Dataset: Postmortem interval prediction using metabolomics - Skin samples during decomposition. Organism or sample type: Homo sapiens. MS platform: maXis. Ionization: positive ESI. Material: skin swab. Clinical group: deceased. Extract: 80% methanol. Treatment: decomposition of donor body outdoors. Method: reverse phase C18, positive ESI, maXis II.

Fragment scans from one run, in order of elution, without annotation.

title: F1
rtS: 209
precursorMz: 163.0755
mz_values: [105.0151, 105.0320, 117.0710, 163.0779]
intensity_values: [9, 29, 8, 100]

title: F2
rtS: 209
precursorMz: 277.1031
mz_values: [93.0684, 125.0569, 132.0469, 162.1150, 172.0820, 197.0096, 208.0620, 221.1447, 222.1263, 237.1182, 253.0407, 259.1445, 260.1295, 260.1879]
intensity_values: [49, 51, 53, 48, 54, 46, 50, 80, 50, 65, 100, 87, 60, 98]

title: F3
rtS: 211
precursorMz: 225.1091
mz_values: [95.0905, 99.0482, 100.1140, 107.0746, 109.0204, 149.0132, 155.0852, 156.0711, 166.0952, 178.1313, 205.9432, 208.1469, 209.1168, 225.1077]
intensity_values: [6, 6, 5, 6, 7, 6, 11, 8, 5, 6, 6, 6, 8, 100]

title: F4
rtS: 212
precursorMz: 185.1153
mz_values: [85.0278, 94.0775, 95.0824, 97.0626, 107.0858, 117.0681, 121.1064, 123.1208, 139.1096, 163.1008, 163.1110, 168.0846, 169.1213, 185.1138]
intensity_values: [37, 20, 21, 20, 20, 21, 24, 28, 33, 34, 29, 22, 66, 100]

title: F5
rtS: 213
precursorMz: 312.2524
mz_values: [99.0833, 147.1184, 149.0609, 168.1445, 236.1376, 254.2017, 261.0858, 293.1526, 293.1839, 293.2164, 294.2365, 310.1895, 310.2425, 312.2533]
intensity_values: [5, 5, 18, 9, 5, 6, 7, 12, 7, 16, 5, 7, 13, 100]

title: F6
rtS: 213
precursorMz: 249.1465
mz_values: [84.0653, 124.0841, 156.0695, 158.0201, 158.0653, 165.1453, 178.8788, 187.0749, 226.1932, 228.1537, 232.1278, 234.0958, 241.1072, 249.1450]
intensity_values: [7, 7, 9, 11, 6, 6, 6, 6, 8, 6, 9, 7, 6, 100]

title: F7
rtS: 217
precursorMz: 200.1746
mz_values: [95.0534, 107.0825, 111.1188, 125.0507, 135.0900, 142.1559, 150.0713, 156.1567, 163.1069, 165.1254, 181.0890, 181.1292, 184.1320, 200.1731]
intensity_values: [4, 5, 9, 5, 5, 5, 4, 3, 5, 4, 3, 4, 5, 100]

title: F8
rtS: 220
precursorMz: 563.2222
mz_values: [249.1087, 337.1030, 338.1077]
intensity_values: [17, 100, 18]

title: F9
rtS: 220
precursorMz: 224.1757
mz_values: [93.0696, 109.1033, 111.1035, 118.8525, 119.0417, 140.9886, 157.0232, 165.0837, 168.1346, 178.1490, 187.1330, 196.0655, 205.1175, 224.1775]
intensity_values: [9, 10, 12, 11, 20, 8, 9, 8, 38, 8, 8, 11, 11, 100]

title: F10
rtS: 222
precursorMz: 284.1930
mz_values: [105.0334, 109.1040, 114.0657, 114.1124, 114.1297, 174.1126, 185.1163, 237.1502, 247.1185, 265.2534, 266.1894, 267.1552, 282.2183, 284.1957]
intensity_values: [3, 2, 27, 2, 2, 2, 2, 2, 3, 3, 3, 2, 2, 100]

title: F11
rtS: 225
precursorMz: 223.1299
mz_values: [109.0708, 109.0996, 123.1222, 139.1132, 166.0921, 167.1172, 178.1200, 179.1290, 194.1335, 194.1489, 204.1776, 206.0910, 217.0659, 223.1312]
intensity_values: [5, 7, 10, 5, 5, 6, 11, 6, 7, 6, 12, 8, 5, 100]

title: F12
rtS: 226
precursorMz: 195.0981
mz_values: [91.0330, 91.0532, 109.1033, 111.0736, 123.1151, 133.1050, 147.9634, 151.0765, 151.1170, 163.0536, 178.1109, 185.1377, 188.0417]
intensity_values: [48, 100, 62, 95, 95, 77, 40, 64, 14, 83, 73, 95, 57]

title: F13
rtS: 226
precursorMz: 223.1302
mz_values: [139.0723, 163.0712, 165.0937, 167.1052, 171.1131, 181.1448, 193.1570, 195.0788, 196.0973, 202.0825, 204.1769, 212.1491, 223.1325]
intensity_values: [6, 11, 11, 18, 13, 10, 6, 12, 7, 15, 10, 10, 100]

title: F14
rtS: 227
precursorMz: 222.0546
mz_values: [99.0329, 105.0341, 123.1184, 133.0807, 137.0436, 161.0528, 163.1436, 165.1046, 178.1170, 179.0650, 187.1167, 187.1397, 196.1898, 222.0526]
intensity_values: [6, 8, 9, 6, 5, 9, 10, 5, 6, 10, 5, 7, 7, 100]

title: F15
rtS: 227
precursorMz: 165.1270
mz_values: [84.9548, 105.0457, 105.0694, 106.0334, 109.0961, 119.0887, 121.0985, 123.0878, 147.0548, 147.1195, 148.1119, 165.1243]
intensity_values: [13, 10, 14, 4, 16, 15, 11, 20, 10, 27, 15, 100]

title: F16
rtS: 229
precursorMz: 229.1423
mz_values: [101.0258, 123.1090, 136.1160, 147.1229, 149.0625, 165.1375, 167.1618, 171.1342, 175.0731, 175.1226, 211.0631, 211.0976, 211.1413, 229.1401]
intensity_values: [7, 11, 8, 7, 9, 10, 9, 9, 9, 8, 11, 8, 14, 100]

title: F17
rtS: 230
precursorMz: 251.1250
mz_values: [115.0643, 153.0037, 176.1023, 180.0892, 191.0670, 206.1634, 210.1403, 215.1021, 216.0285, 217.1557, 223.1834, 235.1420, 241.0337, 251.1277]
intensity_values: [5, 7, 10, 7, 7, 7, 5, 7, 13, 12, 5, 6, 8, 100]

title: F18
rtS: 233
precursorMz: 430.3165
mz_values: [101.0595, 118.0845, 181.0718, 275.2008, 344.2398, 396.2144, 412.2647, 412.3098, 413.2780, 428.1748, 428.2144, 428.2596, 428.2921, 430.3214]
intensity_values: [24, 98, 14, 13, 14, 11, 23, 13, 16, 18, 19, 36, 29, 100]

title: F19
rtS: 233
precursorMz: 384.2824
mz_values: [109.0982, 135.1181, 189.1192, 198.1144, 200.1643, 201.0572, 258.1777, 259.1296, 293.1996, 366.2971, 367.2270, 382.2301, 382.2571, 384.2828]
intensity_values: [13, 11, 13, 12, 15, 11, 13, 35, 13, 11, 18, 21, 36, 100]

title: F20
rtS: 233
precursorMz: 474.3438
mz_values: [162.1130, 163.1127, 233.0694, 251.1609, 261.1049, 262.1133, 263.1192, 265.1423, 273.1854, 455.2850, 471.3290, 472.2333, 472.3143, 474.3457]
intensity_values: [96, 15, 15, 19, 23, 29, 22, 32, 19, 18, 20, 25, 35, 100]

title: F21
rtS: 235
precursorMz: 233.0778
mz_values: [105.0352, 163.0744, 193.0717, 197.1422, 204.1527, 205.0578, 210.0258, 210.0654, 214.9788, 215.0368, 216.1469, 229.0745, 233.0780]
intensity_values: [1, 1, 1, 1, 1, 1, 2, 1, 1, 2, 1, 1, 100]

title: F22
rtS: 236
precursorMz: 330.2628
mz_values: [142.1282, 144.1355, 149.0601, 184.1311, 189.1180, 202.1398, 277.2144, 285.1998, 295.1990, 295.2301, 301.1178, 311.1918, 311.2197, 330.2594]
intensity_values: [12, 21, 46, 33, 12, 37, 13, 12, 12, 33, 10, 18, 32, 100]

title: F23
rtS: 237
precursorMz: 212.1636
mz_values: [95.0805, 99.0424, 105.0020, 105.0358, 113.0634, 149.0016, 149.0615, 150.0634, 156.0534, 168.1400, 177.1324, 183.1171, 194.1544, 212.1615]
intensity_values: [6, 3, 6, 45, 7, 6, 95, 18, 5, 6, 4, 5, 6, 100]

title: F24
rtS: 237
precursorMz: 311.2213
mz_values: [95.0888, 111.0807, 155.1051, 231.1196, 275.1921, 276.2025, 277.2207, 292.1691, 293.1596, 293.2040, 294.2248, 295.2278, 309.1781, 309.2145]
intensity_values: [88, 47, 46, 39, 100, 77, 35, 37, 48, 71, 75, 38, 67, 53]

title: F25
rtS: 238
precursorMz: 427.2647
mz_values: [118.0881, 222.1261, 240.1957, 262.1560, 277.2081, 312.2194, 393.2553, 410.2214, 412.2632, 412.3117, 425.2173, 425.2585, 425.3034, 427.2646]
intensity_values: [12, 2, 2, 2, 2, 2, 2, 2, 3, 3, 3, 7, 4, 100]

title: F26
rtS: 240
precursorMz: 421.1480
mz_values: [137.0397, 163.0520, 180.9934, 182.1136, 261.1062, 275.1994, 346.2286, 367.2331, 383.2045, 401.2151, 419.1999, 419.2505, 419.2891, 421.1538]
intensity_values: [24, 18, 35, 25, 45, 23, 24, 42, 20, 27, 26, 23, 30, 100]

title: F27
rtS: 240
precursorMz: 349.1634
mz_values: [113.0532, 139.1111, 155.1058, 237.2013, 243.1841, 274.2108, 275.1917, 284.1493, 293.2083, 311.2228, 332.2393, 347.1526, 347.2086, 349.1633]
intensity_values: [9, 10, 13, 9, 11, 13, 13, 9, 9, 16, 12, 17, 20, 100]

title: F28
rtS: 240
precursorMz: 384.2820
mz_values: [114.0675, 170.0673, 193.1123, 211.1340, 223.1275, 275.2021, 277.2237, 293.2111, 295.2161, 311.2273, 312.2338, 351.1926, 382.2705, 384.2845]
intensity_values: [3, 3, 7, 3, 3, 4, 5, 17, 3, 10, 3, 3, 12, 100]

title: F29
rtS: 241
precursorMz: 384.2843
mz_values: [163.0685, 193.1164, 235.0086, 258.1620, 275.1971, 293.2064, 294.1445, 294.2134, 311.0637, 311.2116, 321.2067, 382.2067, 382.2585, 384.2821]
intensity_values: [5, 5, 5, 5, 5, 15, 5, 7, 5, 10, 5, 9, 14, 100]

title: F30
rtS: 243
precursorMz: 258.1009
mz_values: [105.0345, 163.0748, 164.0803, 164.1525, 165.0836, 184.1617, 191.0628, 197.0095, 198.0160, 209.0724, 215.0224, 239.1386, 239.1662, 240.1225]
intensity_values: [53, 100, 100, 18, 24, 19, 32, 58, 18, 16, 71, 29, 45, 19]

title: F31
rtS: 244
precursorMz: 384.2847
mz_values: [127.0811, 151.1171, 165.1239, 171.1027, 207.1434, 275.1817, 293.1998, 294.2016, 311.2294, 365.2538, 368.2848, 382.2133, 382.2701, 384.2835]
intensity_values: [5, 5, 5, 5, 4, 4, 10, 6, 7, 4, 6, 9, 9, 100]

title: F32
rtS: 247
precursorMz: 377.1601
mz_values: [105.0264, 189.1152, 197.0117, 197.0820, 258.0992, 259.1090, 264.1938, 277.0758, 295.0890, 313.0993, 360.2430, 361.1211, 375.2289, 377.1548]
intensity_values: [12, 13, 11, 20, 100, 10, 12, 30, 47, 28, 11, 10, 14, 12]

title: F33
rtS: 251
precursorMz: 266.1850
mz_values: [86.0953, 114.0667, 115.0448, 122.0475, 132.9000, 133.1082, 134.0944, 139.1081, 178.1348, 223.2058, 248.2001, 249.1522, 249.1870, 266.1858]
intensity_values: [8, 15, 9, 10, 11, 10, 11, 12, 10, 8, 9, 10, 9, 100]

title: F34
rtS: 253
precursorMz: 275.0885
mz_values: [99.0457, 99.0838, 119.0697, 123.0766, 129.1022, 132.0996, 133.0440, 136.0406, 194.1120, 207.1441, 241.1891, 251.0712, 257.1225, 275.0872]
intensity_values: [3, 3, 3, 3, 4, 3, 3, 3, 3, 4, 3, 4, 3, 100]

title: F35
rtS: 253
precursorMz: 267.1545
mz_values: [95.0877, 114.0616, 123.1241, 151.0747, 154.0925, 166.1180, 177.1439, 209.1360, 220.1760, 251.1714, 251.1974, 265.1379, 265.1746, 267.1574]
intensity_values: [4, 4, 3, 3, 4, 3, 3, 4, 3, 3, 19, 4, 4, 100]

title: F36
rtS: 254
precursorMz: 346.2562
mz_values: [93.0731, 127.1123, 149.0593, 163.0741, 164.0742, 170.1464, 181.0518, 275.2019, 293.2117, 299.2122, 310.2211, 311.2190, 329.2135, 344.2284]
intensity_values: [33, 78, 37, 58, 36, 65, 74, 34, 100, 38, 58, 40, 42, 31]

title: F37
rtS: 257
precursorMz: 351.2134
mz_values: [125.0493, 173.0889, 221.0927, 239.0963, 259.2096, 274.2083, 293.1360, 293.1775, 332.1633, 332.2465, 349.1383, 349.1965, 349.2579, 351.2122]
intensity_values: [1, 1, 1, 2, 1, 1, 1, 1, 2, 2, 2, 9, 2, 100]

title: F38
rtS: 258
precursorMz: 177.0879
mz_values: [176.1167, 176.9795, 177.0517, 177.0872, 177.1296]
intensity_values: [7, 12, 18, 100, 7]

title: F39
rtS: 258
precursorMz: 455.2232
mz_values: [211.0946, 227.0497, 240.1863, 245.1178, 266.1487, 271.1244, 277.2123, 291.2185, 296.1678, 437.2751, 438.2820, 453.2565, 453.2952, 455.2198]
intensity_values: [7, 7, 7, 9, 7, 8, 9, 7, 10, 12, 7, 17, 32, 100]

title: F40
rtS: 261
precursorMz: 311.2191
mz_values: [165.1272, 185.1165, 207.1245, 265.1683, 275.1798, 277.2135, 291.1744, 291.1970, 292.2018, 293.1685, 293.2049, 309.1675, 309.2151, 309.2543]
intensity_values: [46, 39, 48, 45, 59, 53, 35, 48, 42, 47, 100, 52, 88, 52]

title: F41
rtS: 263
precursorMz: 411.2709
mz_values: [99.0913, 114.0682, 225.2019, 226.1808, 228.1921, 277.2124, 292.2393, 295.2287, 377.2320, 409.1789, 409.2078, 409.2728, 409.3026, 411.2703]
intensity_values: [16, 4, 4, 7, 7, 7, 4, 8, 4, 4, 13, 32, 47, 100]

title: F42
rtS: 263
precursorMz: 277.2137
mz_values: [91.0510, 95.0792, 111.0832, 121.0976, 135.0987, 145.0735, 149.0317, 178.1553, 193.1145, 219.2077, 241.1706, 258.2234, 275.1993, 277.2105]
intensity_values: [5, 7, 6, 5, 6, 5, 8, 5, 7, 5, 6, 6, 6, 100]

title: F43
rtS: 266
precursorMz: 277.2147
mz_values: [93.0749, 95.0784, 105.0778, 113.0990, 133.0970, 134.0334, 135.1176, 175.1126, 196.1432, 201.1042, 207.1382, 231.1613, 261.2229, 277.2165]
intensity_values: [6, 9, 9, 7, 8, 6, 6, 7, 6, 8, 7, 7, 7, 100]

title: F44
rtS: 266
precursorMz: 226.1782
mz_values: [92.0583, 95.0842, 107.0705, 147.1196, 149.0591, 153.0264, 175.0861, 185.0335, 189.1959, 205.0485, 207.1433, 208.1608, 210.1595, 226.1801]
intensity_values: [6, 9, 7, 7, 16, 7, 8, 7, 6, 6, 14, 7, 6, 100]

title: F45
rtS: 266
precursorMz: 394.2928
mz_values: [95.0492, 114.0658, 150.0266, 177.1275, 259.1929, 276.1785, 277.2034, 293.1861, 294.1720, 376.2729, 392.2198, 392.2593, 392.2862, 394.2963]
intensity_values: [3, 3, 3, 4, 3, 3, 5, 3, 3, 4, 6, 9, 12, 100]

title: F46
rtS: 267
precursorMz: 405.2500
mz_values: [114.0681, 137.0472, 274.2160, 275.2177, 277.2200, 295.2260, 387.2092, 388.2120, 388.2451, 388.2751, 389.2972, 403.2078, 403.2474, 405.2472]
intensity_values: [51, 26, 52, 10, 13, 22, 10, 11, 12, 12, 10, 26, 23, 100]

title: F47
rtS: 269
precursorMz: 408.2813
mz_values: [114.0636, 277.1947, 292.2283, 293.2304, 295.2261, 296.2274, 317.2085, 364.2825, 388.2333, 389.2531, 392.2544, 406.2092, 406.2981, 406.3426]
intensity_values: [94, 13, 8, 10, 38, 14, 9, 8, 10, 11, 8, 15, 100, 9]

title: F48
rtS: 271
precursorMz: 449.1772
mz_values: [245.1245, 261.1078, 277.2208, 295.2367, 333.0935, 351.2141, 414.2826, 429.2468, 430.2419, 446.3096, 447.2237, 447.2515, 447.3123, 449.1743]
intensity_values: [6, 6, 7, 5, 6, 6, 6, 7, 6, 8, 11, 15, 13, 100]

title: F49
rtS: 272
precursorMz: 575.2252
mz_values: [201.1298, 261.1049, 262.1071, 335.1858, 337.1032, 338.1070, 338.1780, 365.1371, 366.0950, 366.1473, 367.1412, 573.2905, 573.3514, 573.4100]
intensity_values: [5, 60, 7, 8, 100, 26, 5, 54, 6, 11, 6, 7, 6, 6]

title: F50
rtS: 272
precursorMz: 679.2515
mz_values: [335.2288, 337.1042, 338.1081, 349.1997, 351.2131, 352.2051, 353.2271, 363.1679, 365.1323, 365.1816, 366.1384, 367.1317, 676.4074, 677.4249]
intensity_values: [5, 55, 10, 17, 87, 17, 19, 4, 100, 6, 25, 6, 5, 4]

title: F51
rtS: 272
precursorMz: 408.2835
mz_values: [99.0832, 114.0655, 193.1600, 277.1663, 277.2172, 295.2286, 296.2314, 319.2201, 372.2380, 388.2020, 406.2232, 406.2564, 406.2943, 408.2881]
intensity_values: [12, 100, 12, 15, 20, 63, 35, 18, 14, 13, 19, 13, 35, 70]

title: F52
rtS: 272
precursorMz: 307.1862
mz_values: [117.0750, 125.0981, 173.1377, 204.1344, 243.1907, 263.2019, 273.1674, 288.2085, 289.1732, 290.1710, 291.1921, 305.2187, 305.2594, 307.1852]
intensity_values: [16, 22, 19, 18, 24, 26, 19, 48, 56, 18, 22, 35, 29, 100]

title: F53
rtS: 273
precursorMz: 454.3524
mz_values: [123.1190, 158.1110, 162.1125, 172.1303, 219.0904, 295.2228, 300.2053, 317.2345, 335.2173, 382.2522, 408.2264, 452.2524, 452.3201, 454.3491]
intensity_values: [5, 8, 5, 13, 5, 8, 7, 5, 6, 5, 5, 23, 13, 100]

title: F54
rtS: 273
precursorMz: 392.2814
mz_values: [96.0429, 97.0476, 172.1189, 181.0849, 315.2221, 346.2432, 349.2554, 356.1972, 374.2433, 374.2664, 375.2949, 390.1570, 390.2803, 392.2836]
intensity_values: [19, 7, 6, 9, 6, 5, 6, 6, 7, 6, 6, 8, 9, 100]

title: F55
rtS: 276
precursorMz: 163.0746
mz_values: [105.0348, 123.0408, 163.0715]
intensity_values: [34, 4, 100]

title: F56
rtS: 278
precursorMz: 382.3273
mz_values: [128.1403, 167.0984, 214.1097, 222.0920, 223.0955, 277.1859, 295.2407, 308.1650, 363.2536, 365.3085, 380.2160, 380.2422, 380.3058, 382.3264]
intensity_values: [12, 9, 6, 6, 8, 6, 8, 7, 11, 6, 8, 9, 21, 100]

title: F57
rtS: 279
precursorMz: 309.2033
mz_values: [97.0974, 153.0921, 155.0902, 156.1011, 173.0860, 181.1212, 187.1149, 265.1923, 275.2078, 291.1966, 292.2049, 293.1918, 307.1701, 309.2009]
intensity_values: [8, 9, 9, 9, 9, 14, 11, 9, 12, 48, 13, 12, 27, 100]

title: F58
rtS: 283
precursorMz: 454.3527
mz_values: [99.0781, 158.1151, 163.1110, 195.1394, 233.0777, 277.2128, 295.2184, 298.2011, 299.2073, 435.2646, 452.2100, 452.3057, 452.3500, 454.3503]
intensity_values: [3, 5, 3, 3, 4, 6, 3, 12, 4, 3, 3, 6, 4, 100]

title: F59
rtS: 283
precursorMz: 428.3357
mz_values: [93.0719, 132.1002, 196.2030, 242.2087, 243.2149, 286.2009, 409.3352, 410.2961, 426.2596, 426.3049, 426.3460, 428.3314]
intensity_values: [4, 3, 10, 100, 11, 16, 11, 3, 5, 8, 10, 39]

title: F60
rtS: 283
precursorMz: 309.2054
mz_values: [173.0999, 205.1125, 218.0795, 273.1560, 282.1255, 289.1884, 290.1774, 290.2126, 291.1943, 292.1891, 293.2094, 296.0338, 307.1893, 307.2278]
intensity_values: [34, 41, 31, 31, 30, 37, 29, 46, 76, 41, 63, 31, 100, 37]

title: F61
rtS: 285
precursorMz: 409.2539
mz_values: [91.0634, 114.0698, 193.1227, 277.2053, 295.2025, 295.2346, 317.2135, 319.2193, 390.2726, 407.1329, 407.1688, 407.2446, 407.3185, 409.2580]
intensity_values: [4, 8, 5, 5, 6, 5, 5, 6, 5, 5, 8, 22, 6, 100]

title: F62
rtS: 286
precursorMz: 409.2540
mz_values: [93.0772, 109.1009, 114.0668, 279.2232, 295.2223, 299.1443, 319.2223, 389.2259, 391.2094, 393.2470, 407.2432, 407.3051, 407.3611, 409.2541]
intensity_values: [3, 3, 5, 3, 4, 7, 3, 2, 3, 2, 11, 3, 3, 100]

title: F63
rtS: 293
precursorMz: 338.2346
mz_values: [95.0901, 275.1950, 292.1863, 293.2186, 301.2307, 302.2077, 319.1971, 319.2326, 321.2021, 321.2265, 336.2143, 336.2549, 336.2941, 338.2310]
intensity_values: [12, 18, 16, 14, 12, 15, 13, 20, 12, 17, 51, 25, 14, 100]

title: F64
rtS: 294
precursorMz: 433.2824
mz_values: [136.0627, 137.0448, 138.0352, 138.0489, 141.1256, 175.1033, 203.0694, 280.2439, 415.2693, 416.2753, 431.1853, 431.2203, 431.2612, 433.2777]
intensity_values: [8, 45, 3, 3, 3, 3, 3, 3, 11, 4, 3, 5, 7, 100]

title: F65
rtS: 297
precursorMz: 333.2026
mz_values: [149.0571, 150.0638, 167.1411, 189.1122, 215.1256, 277.2147, 278.2297, 279.2319, 280.2413, 295.2232, 297.2370, 317.2160, 331.1859, 333.2000]
intensity_values: [81, 7, 7, 12, 6, 11, 8, 17, 8, 14, 26, 7, 7, 100]

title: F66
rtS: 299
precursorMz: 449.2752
mz_values: [97.0977, 153.0374, 183.1416, 193.1381, 277.2134, 279.2285, 295.2276, 429.2838, 431.2475, 431.2682, 432.2884, 447.2076, 447.2480, 447.2942]
intensity_values: [18, 100, 22, 14, 23, 50, 19, 16, 33, 39, 16, 22, 49, 42]

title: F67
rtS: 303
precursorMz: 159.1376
mz_values: [83.0872, 89.0456, 89.0604, 101.0581, 103.0650, 103.0782, 117.0896, 159.1337]
intensity_values: [15, 20, 50, 32, 21, 14, 14, 100]

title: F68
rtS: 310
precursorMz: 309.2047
mz_values: [109.1047, 161.0956, 165.1211, 193.1248, 245.1980, 263.2030, 273.1806, 275.1913, 291.1963, 292.2000, 292.2414, 293.2205, 307.1996, 309.2017]
intensity_values: [17, 15, 17, 13, 14, 19, 15, 14, 81, 42, 16, 21, 14, 100]

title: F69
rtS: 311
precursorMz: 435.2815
mz_values: [121.0380, 189.1121, 209.1541, 233.1869, 281.1916, 293.2175, 416.3026, 417.2643, 418.1964, 418.2681, 420.2680, 433.2439, 433.2899, 435.2844]
intensity_values: [10, 7, 6, 5, 5, 8, 7, 18, 5, 5, 7, 15, 11, 100]

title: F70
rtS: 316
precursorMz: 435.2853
mz_values: [121.0384, 135.1106, 137.0531, 149.0392, 175.0889, 236.1553, 277.2207, 279.2618, 417.2755, 417.3373, 418.2977, 433.2494, 433.3146, 433.3721]
intensity_values: [76, 28, 34, 24, 25, 38, 32, 26, 92, 24, 31, 100, 27, 31]

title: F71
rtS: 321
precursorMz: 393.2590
mz_values: [166.1031, 265.1416, 277.2172, 279.2394, 281.1781, 283.1640, 302.2085, 359.2455, 369.1694, 369.2031, 376.2681, 391.2451, 391.3305, 393.2598]
intensity_values: [2, 6, 4, 3, 3, 3, 2, 3, 5, 3, 3, 7, 4, 100]

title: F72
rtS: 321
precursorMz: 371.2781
mz_values: [95.0835, 165.1229, 171.1068, 190.1568, 243.1588, 277.2062, 279.2134, 295.2171, 324.2049, 335.2604, 352.1900, 369.1752, 369.2493, 371.2765]
intensity_values: [43, 56, 38, 43, 44, 73, 39, 69, 37, 43, 50, 78, 100, 99]

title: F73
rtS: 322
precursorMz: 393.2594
mz_values: [134.0449, 151.0640, 159.1231, 181.1344, 191.0762, 261.2416, 263.1694, 268.1718, 301.2052, 329.2338, 344.2154, 391.2775, 391.3364, 393.2567]
intensity_values: [5, 7, 9, 6, 6, 6, 6, 5, 9, 5, 5, 22, 14, 100]

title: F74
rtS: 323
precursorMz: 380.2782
mz_values: [93.0655, 121.0729, 193.1015, 235.1617, 261.2285, 277.2186, 292.2277, 360.2533, 361.2662, 362.2351, 362.2646, 378.2251, 378.2630, 378.2874]
intensity_values: [66, 47, 66, 53, 62, 72, 50, 69, 69, 99, 80, 62, 100, 69]

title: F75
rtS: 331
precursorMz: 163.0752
mz_values: [105.0300, 123.0664, 163.0725]
intensity_values: [26, 9, 100]

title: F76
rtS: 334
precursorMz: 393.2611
mz_values: [95.0839, 98.0613, 101.0669, 110.0747, 156.0773, 261.2118, 277.2076, 359.2844, 374.2737, 376.2795, 391.2542, 391.2950, 391.3315, 393.2585]
intensity_values: [1, 3, 1, 2, 2, 2, 2, 2, 2, 3, 6, 2, 3, 100]

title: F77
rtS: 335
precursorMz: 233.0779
mz_values: [109.0930, 123.1227, 133.0980, 187.0643, 198.0379, 206.1542, 217.1527, 217.1915]
intensity_values: [66, 69, 74, 100, 59, 72, 52, 27]

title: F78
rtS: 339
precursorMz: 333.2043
mz_values: [105.0283, 111.0812, 125.0978, 149.0600, 150.0629, 173.1123, 278.2075, 279.2329, 280.2320, 297.2455, 298.2328, 315.1645, 331.2036, 333.2003]
intensity_values: [3, 3, 3, 53, 12, 3, 3, 14, 3, 3, 2, 2, 2, 100]

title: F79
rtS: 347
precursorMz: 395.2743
mz_values: [100.0524, 100.0750, 101.0791, 210.1818, 211.1885, 236.1577, 279.2306, 297.2399, 303.2286, 376.2597, 378.2955, 393.1291, 393.2707, 395.2738]
intensity_values: [3, 13, 1, 11, 2, 1, 3, 2, 3, 2, 2, 2, 4, 100]

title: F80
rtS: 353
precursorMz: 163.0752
mz_values: [105.0369, 163.0746]
intensity_values: [37, 100]

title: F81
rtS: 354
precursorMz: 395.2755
mz_values: [95.0843, 100.0756, 118.0476, 118.0841, 141.1190, 222.1881, 279.2353, 303.2294, 304.2266, 376.2903, 378.3043, 393.2577, 393.3356, 395.2748]
intensity_values: [3, 19, 3, 5, 3, 3, 6, 4, 3, 5, 4, 89, 5, 100]

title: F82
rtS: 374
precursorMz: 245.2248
mz_values: [89.0228, 105.0646, 107.0822, 119.0796, 121.1029, 147.1164, 163.1521, 175.1531, 177.1460, 182.0703, 189.1577, 204.1209, 227.0906, 245.2255]
intensity_values: [5, 6, 6, 7, 6, 8, 13, 14, 10, 7, 16, 7, 7, 100]

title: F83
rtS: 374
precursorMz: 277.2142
mz_values: [81.0680, 95.0848, 97.0658, 105.0738, 109.0893, 119.0830, 121.1036, 144.1517, 147.1153, 151.1431, 159.1035, 179.1393, 259.2047, 277.2120]
intensity_values: [17, 21, 15, 17, 15, 18, 17, 16, 19, 16, 23, 22, 21, 100]

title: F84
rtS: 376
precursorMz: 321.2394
mz_values: [93.0567, 97.1045, 107.0902, 109.1076, 151.0941, 177.1675, 263.2349, 275.1945, 281.2449, 286.1773, 303.2326, 304.1935, 319.2233, 321.2375]
intensity_values: [4, 6, 8, 4, 6, 4, 6, 5, 7, 4, 5, 3, 78, 100]

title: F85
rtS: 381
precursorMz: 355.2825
mz_values: [95.0871, 109.1008, 163.0782, 183.1390, 245.2239, 263.2367, 277.2179, 279.1936, 279.2318, 335.2599, 336.2627, 337.2773, 353.2629, 355.2799]
intensity_values: [28, 28, 37, 28, 41, 46, 46, 15, 41, 25, 23, 30, 45, 100]

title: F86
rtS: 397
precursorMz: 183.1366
mz_values: [109.0993, 183.1352]
intensity_values: [7, 100]

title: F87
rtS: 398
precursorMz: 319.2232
mz_values: [98.0983, 109.1009, 133.0868, 152.1097, 161.0945, 163.0711, 190.1170, 211.1356, 214.0254, 275.1285, 283.1623, 300.2627, 301.2226, 319.2227]
intensity_values: [5, 6, 6, 5, 4, 7, 5, 5, 4, 5, 4, 4, 4, 100]

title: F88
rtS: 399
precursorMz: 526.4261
mz_values: [133.0863, 177.1102, 189.1081, 227.1278, 228.1352, 245.1365, 327.1976, 337.2620, 507.3630, 508.3662, 509.4000, 510.4036, 524.3671, 526.4246]
intensity_values: [20, 13, 9, 29, 8, 22, 14, 14, 22, 13, 64, 21, 7, 100]

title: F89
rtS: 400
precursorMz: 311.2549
mz_values: [85.0666, 95.0865, 97.1002, 137.1028, 169.1245, 181.1516, 184.1452, 255.2357, 265.2243, 265.2516, 291.2725, 293.2146, 295.2181, 311.2528]
intensity_values: [3, 3, 3, 3, 4, 4, 2, 5, 4, 5, 3, 3, 3, 100]

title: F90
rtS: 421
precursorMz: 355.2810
mz_values: [95.0837, 100.0735, 121.0989, 179.1712, 213.1364, 245.2263, 263.2364, 299.2618, 321.2829, 337.2733, 339.2895, 353.2690, 353.3014, 355.2799]
intensity_values: [3, 2, 2, 2, 2, 8, 13, 3, 2, 2, 17, 2, 2, 100]

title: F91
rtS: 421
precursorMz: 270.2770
mz_values: [199.1687, 200.1525, 200.2007, 201.2067, 209.1526, 211.2068, 229.2101, 230.2196, 234.1332, 235.0903, 237.2110, 247.2259, 268.2618, 270.2763]
intensity_values: [1, 1, 12, 1, 1, 2, 4, 2, 1, 1, 1, 3, 1, 100]
